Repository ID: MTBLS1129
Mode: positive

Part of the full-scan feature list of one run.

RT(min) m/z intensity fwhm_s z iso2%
4.02 556.743 2.5e4 2 - -
4.02 555.953 2.1e4 2 - -
4.02 924.195 2.0e4 2 3 -
4.02 922.542 1.8e4 2 3 -
4.02 572.342 1.7e4 2 - -
4.02 550.747 1.7e4 2 - -
4.02 688.148 1.5e4 2 - -
4.02 691.168 1.5e4 2 - -
4.02 690.433 1.5e4 2 - -
4.02 688.401 1.5e4 2 2 -
4.02 545.334 1.2e4 2 - -
4.02 928.915 1.2e4 2 - -
4.02 926.544 1.1e4 2 - -
4.02 572.541 1.1e4 2 - -
4.02 686.896 1.0e4 2 - -
4.02 686.644 9.0e3 2 - -
4.02 545.534 8.8e3 2 - -
4.02 699.910 8.6e3 2 2 -
4.03 569.948 5.8e4 3 - -
4.03 696.673 5.7e4 3 - -
4.03 564.157 5.7e4 1 - -
4.03 565.346 4.7e4 2 - -
4.03 560.349 3.9e4 3 1 -
4.03 700.681 3.5e4 3 2 -
4.03 565.149 3.4e4 2 - -
4.03 565.548 3.3e4 2 - -
4.03 581.149 2.8e4 2 - -
4.03 710.410 2.7e4 2 2 -
4.03 569.352 2.6e4 2 - -
4.03 701.437 2.5e4 2 - -
4.03 699.408 2.4e4 2 1 -
4.03 937.211 2.1e4 2 3 -
4.03 938.861 2.1e4 2 3 -
4.03 699.152 2.0e4 2 2 -
4.03 570.529 1.9e4 2 - -
4.03 572.146 1.8e4 3 - -
4.03 708.912 1.8e4 2 - -
4.03 943.579 1.6e4 2 - -
4.03 548.738 1.5e4 2 - -
4.03 697.172 1.5e4 2 - -
4.03 681.417 1.5e4 2 - -
4.03 697.903 1.4e4 2 - -
4.03 573.731 1.4e4 2 - -
4.03 564.927 1.3e4 2 - -
4.03 548.937 1.2e4 2 - -
4.03 553.135 1.2e4 2 - -
4.03 697.658 1.2e4 2 - -
4.03 692.674 1.2e4 1 - -
4.03 139.987 8.0e3 52 - -
4.03 707.678 6.2e4 3 - -
4.03 711.943 6.0e4 2 - -
4.03 574.353 4.5e4 2 - -
4.03 573.563 3.5e4 2 - -
4.03 566.350 3.2e4 2 - -
4.03 578.157 2.6e4 2 - -
4.03 589.954 2.5e4 1 - -
4.03 570.151 2.5e4 2 - -
4.03 564.761 2.5e4 2 - -
4.03 557.545 2.4e4 2 - -
4.03 708.182 2.0e4 2 - -
4.03 951.894 1.9e4 2 3 -
4.03 554.140 1.8e4 2 - -
4.03 703.430 1.8e4 2 - -
4.03 953.541 1.8e4 1 3 -
4.03 692.421 1.7e4 2 - -
4.03 570.930 1.6e4 1 - -
4.03 708.661 1.6e4 1 2 -
4.03 566.144 1.6e4 2 - -
4.03 709.901 1.5e4 1 - -
4.03 955.896 1.4e4 1 - -
4.03 579.134 1.3e4 2 - -
4.04 574.152 6.1e4 2 - -
4.04 582.756 5.1e4 2 1 -
4.04 573.951 4.6e4 2 - -
4.04 577.165 4.1e4 3 - -
4.04 711.690 3.8e4 2 2 -
4.04 721.165 3.5e4 2 2 -
4.04 721.420 3.1e4 2 2 -
4.04 586.964 2.9e4 2 - -
4.04 710.166 2.8e4 3 2 -
4.04 566.548 2.7e4 2 - -
4.04 712.444 2.5e4 2 - -
4.04 589.756 2.3e4 3 - -
4.04 580.952 2.2e4 3 - -
4.04 579.331 2.1e4 2 - -
4.04 720.905 2.0e4 2 - -
4.04 966.566 2.0e4 2 3 -
4.04 719.916 1.9e4 2 - -
4.04 968.216 1.9e4 2 3 -
4.04 563.145 1.8e4 2 - -
4.04 719.669 1.8e4 2 2 -
4.04 574.554 1.8e4 2 - -
4.04 703.680 1.4e4 2 - -
4.04 732.928 1.4e4 1 2 -
4.04 582.532 1.4e4 2 - -
4.04 970.570 1.4e4 1 - -
4.04 554.340 1.3e4 1 - -
4.04 713.432 1.2e4 2 - -
4.04 582.956 6.0e4 2 - -
4.04 583.158 4.3e4 2 - -
4.04 582.367 4.2e4 2 - -
4.04 575.354 3.8e4 2 - -
4.04 722.696 3.7e4 2 2 -
4.04 732.169 3.3e4 2 2 -
4.04 571.750 3.2e4 2 - -
4.04 743.180 3.0e4 2 - -
4.04 562.946 2.9e4 2 - -
4.04 571.950 2.7e4 2 - -
4.04 598.562 2.6e4 3 - -
4.04 724.187 2.3e4 2 - -
4.04 588.136 2.2e4 2 - -
4.04 731.914 2.2e4 2 - -
4.04 583.360 2.1e4 2 - -
4.04 730.923 2.0e4 2 - -
4.04 730.673 1.8e4 1 2 -
4.04 982.889 1.7e4 1 3 -
4.04 723.940 1.6e4 1 - -
4.04 587.937 1.4e4 1 - -
4.04 491.635 1.4e4 2 - -
4.05 594.774 6.0e4 3 - -
4.05 733.956 5.8e4 2 2 -
4.05 585.971 5.2e4 2 - -
4.05 591.963 4.7e4 2 - -
4.05 591.173 4.5e4 2 - -
4.05 596.565 4.3e4 1 - -
4.05 607.564 4.1e4 2 - -
4.05 595.768 3.8e4 2 - -
4.05 733.701 3.3e4 2 2 -
4.05 584.162 3.2e4 2 - -
4.05 743.431 3.1e4 2 1 -
4.05 580.755 2.8e4 2 - -
4.05 714.434 2.7e4 3 - -
4.05 730.189 2.1e4 2 - -
4.05 741.930 2.0e4 1 - -
4.05 588.538 1.8e4 2 - -
4.05 746.455 1.8e4 2 - -
4.05 592.163 1.7e4 2 - -
4.05 981.239 1.6e4 1 3 -
4.05 987.602 1.5e4 1 - -
4.05 985.242 1.5e4 1 - -
4.05 994.264 5.4e4 2 3 -
4.05 599.979 5.2e4 2 - -
4.05 600.365 5.1e4 2 - -
4.05 740.947 4.9e4 3 - -
4.05 745.213 4.9e4 2 - -
4.05 583.959 4.3e4 2 - -
4.05 604.573 3.7e4 2 - -
4.05 616.370 3.7e4 2 - -
4.05 580.555 3.3e4 3 - -
4.05 607.368 3.2e4 3 - -
4.05 754.442 3.2e4 2 2 -
4.05 754.184 2.8e4 2 2 -
4.05 607.951 2.7e4 1 - -
4.05 589.559 2.5e4 3 - -
4.05 596.944 2.4e4 2 - -
4.05 997.895 2.0e4 1 - -
4.05 996.248 1.9e4 1 - -
4.05 498.972 1.8e4 2 - -
4.05 741.679 1.7e4 1 2 -
4.05 753.927 1.6e4 1 - -
4.05 605.550 1.4e4 2 - -
4.05 495.971 1.3e4 1 - -
4.06 751.704 6.0e4 2 - -
4.06 592.765 5.7e4 2 - -
4.06 613.377 5.4e4 2 - -
4.06 600.768 5.2e4 2 - -
4.06 589.360 3.8e4 2 - -
4.06 592.966 3.7e4 2 - -
4.06 605.964 3.4e4 3 - -
4.06 625.173 3.3e4 2 - -
4.06 744.708 3.3e4 2 - -
4.06 616.756 3.2e4 2 - -
4.06 765.447 2.7e4 1 - -
4.06 606.151 2.5e4 2 - -
4.06 507.141 2.2e4 2 - -
4.06 512.998 2.1e4 1 - -
4.06 600.968 2.0e4 1 - -
4.06 605.748 2.0e4 2 - -
4.06 608.951 2.0e4 2 - -
4.06 503.477 1.9e4 2 - -
4.06 752.937 1.9e4 2 - -
4.06 597.343 1.9e4 2 - -
4.06 593.166 1.7e4 1 - -
4.06 736.447 1.7e4 1 - -
4.06 752.689 1.6e4 1 - -
4.06 756.945 1.5e4 2 - -
4.06 609.572 5.7e4 2 - -
4.06 755.968 5.5e4 2 - -
4.06 513.652 4.8e4 3 - -
4.06 601.770 4.2e4 2 - -
4.06 598.164 4.1e4 2 - -
4.06 616.172 3.4e4 3 - -
4.06 514.483 3.4e4 2 - -
4.06 506.145 3.3e4 3 - -
4.06 598.365 3.3e4 2 - -
4.06 503.309 3.3e4 7 1 -
4.06 755.715 3.1e4 2 2 -
4.06 514.648 3.0e4 2 - -
4.06 510.814 2.7e4 2 - -
4.06 756.471 2.4e4 1 - -
4.06 765.695 2.2e4 2 - -
4.06 609.775 2.2e4 1 - -
4.06 614.355 2.1e4 2 - -
4.07 617.977 5.9e4 2 1 -
4.07 520.823 5.7e4 3 3 -
4.07 618.380 5.7e4 2 - -
4.07 766.973 5.5e4 3 2 -
4.07 762.713 5.5e4 2 - -
4.07 601.571 5.3e4 2 - -
4.07 622.184 5.0e4 2 - -
4.07 773.715 4.8e4 3 - -
4.07 606.971 4.5e4 2 - -
4.07 518.154 4.5e4 2 1 -
4.07 610.575 4.3e4 2 - -
4.07 513.483 4.0e4 3 3 -
4.07 520.168 4.0e4 2 3 -
4.07 614.755 3.8e4 2 - -
4.07 633.980 3.7e4 2 - -
4.07 767.227 3.6e4 2 - -
4.07 510.646 3.0e4 2 3 -
4.07 511.649 3.0e4 3 - -
4.07 517.327 2.9e4 2 3 -
4.07 520.004 2.7e4 2 3 -
4.07 776.454 2.7e4 2 - -
4.07 521.326 2.5e4 2 - -
4.07 614.553 2.4e4 2 - -
4.07 505.977 2.4e4 2 3 -
4.07 517.503 2.3e4 1 - -
4.07 776.201 2.2e4 1 2 -
4.07 510.158 1.6e4 1 - -
4.07 783.981 6.0e4 2 2 -
4.07 615.976 4.7e4 2 - -
4.07 630.990 4.5e4 2 - -
4.07 521.821 4.5e4 2 3 -
4.07 615.773 4.3e4 2 - -
4.07 777.980 4.0e4 2 - -
4.07 517.985 3.2e4 2 3 -
4.07 624.976 2.9e4 3 - -
4.07 766.721 2.4e4 2 - -
4.07 610.775 2.4e4 1 - -
4.07 777.727 2.3e4 1 2 -
4.08 635.589 5.2e4 2 1 -
4.08 619.381 5.2e4 2 - -
4.08 525.493 5.0e4 2 - -
4.08 525.324 4.6e4 3 3 -
4.08 524.668 4.6e4 2 3 -
4.08 784.724 4.4e4 2 - -
4.08 528.989 4.3e4 2 3 -
4.08 521.655 4.2e4 2 3 -
4.08 530.154 3.8e4 2 - -
4.08 642.588 3.6e4 3 - -
4.08 623.359 3.5e4 2 - -
4.08 642.787 3.0e4 2 - -
4.08 522.647 2.8e4 2 - -
4.08 524.504 2.8e4 2 3 -
4.08 634.368 2.8e4 2 - -
4.08 525.148 2.7e4 2 - -
4.08 526.150 2.7e4 2 - -
4.08 632.563 2.4e4 1 - -
4.08 619.583 2.3e4 1 - -
4.08 758.458 2.2e4 2 - -
4.08 522.817 2.0e4 1 - -
4.08 787.714 1.9e4 2 - -
4.08 628.189 6.1e4 2 - -
4.08 635.990 6.0e4 2 - -
4.08 532.008 6.0e4 2 - -
4.08 534.676 5.7e4 2 3 -
4.08 536.002 5.6e4 2 - -
4.08 536.328 5.4e4 2 3 -
4.08 627.986 5.3e4 2 - -
4.08 794.989 5.3e4 2 - -
4.08 624.783 4.8e4 2 - -
4.08 639.794 4.5e4 2 - -
4.08 788.989 4.0e4 3 2 -
4.08 527.333 3.7e4 2 3 -
4.08 795.733 3.5e4 2 - -
4.08 520.653 3.5e4 3 - -
4.08 795.977 3.2e4 2 - -
4.08 533.828 3.2e4 2 - -
4.08 529.987 3.1e4 2 - -
4.08 789.237 3.1e4 2 - -
4.08 633.783 3.1e4 3 - -
4.08 640.969 2.8e4 2 - -
4.08 536.830 2.7e4 2 3 -
4.08 798.471 2.6e4 1 - -
4.08 531.837 2.4e4 1 - -
4.08 523.657 2.4e4 1 - -
4.08 641.368 2.0e4 1 - -
4.08 538.662 2.0e4 2 - -
4.09 636.790 5.8e4 2 - -
4.09 644.394 5.7e4 2 - -
4.09 644.796 5.7e4 2 - -
4.09 532.827 5.6e4 2 3 -
4.09 543.339 5.4e4 2 3 -
4.09 624.581 5.2e4 2 - -
4.09 539.340 5.2e4 2 3 -
4.09 532.169 4.6e4 2 - -
4.09 539.174 4.6e4 2 3 -
4.09 533.661 4.2e4 2 - -
4.09 633.588 4.2e4 2 - -
4.09 633.386 4.2e4 2 - -
4.09 526.323 3.2e4 3 3 -
4.09 800.245 3.0e4 2 - -
4.09 531.156 2.7e4 2 - -
4.09 537.324 2.5e4 1 - -
4.09 657.403 5.7e4 2 - -
4.09 540.000 5.7e4 3 3 -
4.09 653.600 5.5e4 2 - -
4.09 542.667 5.4e4 2 - -
4.09 636.993 4.9e4 2 - -
4.09 544.662 4.7e4 2 - -
4.09 653.200 4.6e4 2 - -
4.09 541.001 4.5e4 3 - -
4.09 546.518 4.4e4 2 - -
4.09 642.390 3.9e4 2 - -
4.09 545.669 3.5e4 2 - -
4.09 649.978 3.4e4 2 - -
4.09 810.997 3.3e4 2 2 -
4.09 806.734 3.3e4 2 - -
4.09 535.326 3.1e4 2 - -
4.09 547.839 3.1e4 1 - -
4.09 658.982 2.7e4 1 - -
4.09 540.499 2.7e4 2 - -
4.09 660.585 2.7e4 2 - -
4.09 546.163 2.6e4 2 - -
4.09 660.785 2.4e4 2 - -
4.09 811.254 2.0e4 1 - -
4.10 645.595 5.4e4 2 - -
4.10 662.405 5.0e4 2 - -
4.10 551.999 4.8e4 2 - -
4.10 552.167 4.6e4 2 - -
4.10 828.005 4.6e4 2 2 -
4.10 666.211 4.3e4 2 - -
4.10 548.165 4.3e4 1 3 -
4.10 642.191 4.3e4 2 - -
4.10 553.848 4.2e4 2 2 -
4.10 651.196 3.9e4 2 - -
4.10 535.333 3.7e4 2 - -
4.10 553.171 3.6e4 2 2 -
4.10 650.998 3.4e4 2 - -
4.10 658.783 3.4e4 2 - -
4.10 817.741 3.2e4 2 - -
4.10 828.745 2.9e4 1 - -
4.10 660.201 2.5e4 2 - -
4.10 561.185 6.0e4 2 2 -
4.10 558.844 5.4e4 2 3 -
4.10 654.605 4.8e4 2 - -
4.10 645.796 4.8e4 2 - -
4.10 557.346 4.3e4 2 - -
4.10 660.003 4.0e4 1 - -
4.10 675.015 3.8e4 2 - -
4.10 568.174 3.7e4 2 - -
4.10 548.333 3.6e4 2 3 -
4.10 559.338 3.6e4 2 3 -
4.10 582.853 3.3e4 2 - -
4.10 658.583 3.3e4 2 - -
4.10 538.330 3.2e4 8 - -
4.10 667.387 3.1e4 3 - -
4.10 545.503 2.3e4 1 - -
4.11 838.264 5.7e4 2 2 -
4.11 671.009 5.7e4 2 - -
4.11 663.407 5.5e4 2 - -
4.11 678.620 5.1e4 2 - -
4.11 659.801 4.6e4 2 - -
4.11 562.512 4.0e4 2 - -
4.11 566.512 3.7e4 2 3 -
4.11 676.393 3.2e4 2 - -
4.11 556.011 3.1e4 2 - -
4.11 667.789 3.0e4 2 - -
4.11 553.007 2.9e4 1 - -
4.11 199.126 2.7e4 7 - -
4.11 833.012 2.6e4 2 - -
4.11 839.748 2.6e4 2 - -
4.12 568.532 6.1e4 2 - -
4.12 679.420 6.0e4 5 - -
4.12 570.350 5.9e4 3 3 -
4.12 679.226 5.9e4 2 - -
4.12 573.519 5.5e4 3 2 -
4.12 849.269 5.1e4 2 2 -
4.12 679.813 4.8e4 2 1 -
4.12 569.182 4.4e4 3 - -
4.12 671.210 4.3e4 2 - -
4.12 569.850 4.3e4 2 3 -
4.12 683.821 4.2e4 2 - -
4.12 672.012 4.0e4 2 - -
4.12 560.173 3.6e4 2 3 -
4.12 677.613 3.3e4 2 - -
4.12 577.332 2.6e4 1 - -
4.12 850.756 2.4e4 1 - -
4.12 581.186 5.8e4 2 3 -
4.12 701.429 5.7e4 3 1 -
4.12 859.031 5.5e4 2 1 64
4.12 574.180 5.4e4 3 2 -
4.12 688.030 5.0e4 2 - -
4.12 687.426 4.9e4 3 - -
4.12 575.185 4.7e4 3 - -
4.12 265.163 4.7e4 7 - -
4.12 860.276 4.6e4 2 2 -
4.12 575.864 4.4e4 2 - -
4.12 567.679 4.4e4 3 - -
